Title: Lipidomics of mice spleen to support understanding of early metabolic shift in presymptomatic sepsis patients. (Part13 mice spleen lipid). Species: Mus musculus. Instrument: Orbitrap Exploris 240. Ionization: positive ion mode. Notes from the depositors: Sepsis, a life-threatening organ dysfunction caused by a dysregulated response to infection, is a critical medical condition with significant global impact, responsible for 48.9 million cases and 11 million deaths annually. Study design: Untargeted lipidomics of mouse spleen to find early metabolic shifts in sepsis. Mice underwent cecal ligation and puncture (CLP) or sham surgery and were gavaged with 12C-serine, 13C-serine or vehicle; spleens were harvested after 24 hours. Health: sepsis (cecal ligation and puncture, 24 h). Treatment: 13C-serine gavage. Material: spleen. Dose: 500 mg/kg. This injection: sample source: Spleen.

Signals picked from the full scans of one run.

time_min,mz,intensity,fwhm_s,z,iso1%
3.69,481.284,7.0e5,3,-,-
3.69,560.423,4.6e5,3,1,41
3.70,389.397,3.9e5,45,-,-
3.73,227.450,1.8e6,4,-,-
3.73,884.542,1.6e6,5,-,-
3.73,268.978,1.3e6,5,-,-
3.75,285.010,1.9e6,3,-,-
3.75,743.239,1.6e6,5,-,-
3.76,519.139,1.8e6,4,-,-
3.76,227.022,7.9e5,5,-,-
3.78,649.123,1.5e6,3,-,-
3.79,633.150,1.5e6,6,-,-
3.79,521.117,1.1e6,3,-,-
3.80,651.122,3.4e5,3,-,-
3.82,544.391,2.3e5,4,-,-
3.82,885.547,1.9e5,3,-,-
3.83,572.422,9.8e5,5,-,-
3.83,484.384,1.7e5,53,-,-
3.84,499.334,5.4e5,5,-,-
3.85,354.409,1.4e6,5,1,31
3.89,669.154,2.4e5,3,1,66
3.89,709.144,1.8e5,3,-,-
3.92,422.294,4.0e5,3,1,27
3.92,321.315,2.5e5,5,1,34
3.92,759.569,1.9e5,10,-,-
3.93,860.544,1.1e6,4,1,63
3.93,360.324,9.4e5,5,1,28
3.93,560.423,2.1e5,4,1,45
3.93,697.659,2.0e5,3,1,45
3.93,376.298,1.8e5,5,1,27
3.93,865.497,1.6e5,3,1,51
4.01,886.560,3.8e5,4,1,58
4.02,214.918,2.3e5,54,-,-
4.02,594.158,2.0e5,5,1,57
4.03,669.155,1.1e6,4,1,67
4.03,760.255,9.1e5,5,1,75
4.03,822.147,7.8e5,4,1,70
4.03,586.439,6.8e5,5,1,44
4.03,513.349,3.9e5,5,1,43
4.03,371.240,3.6e5,5,1,17
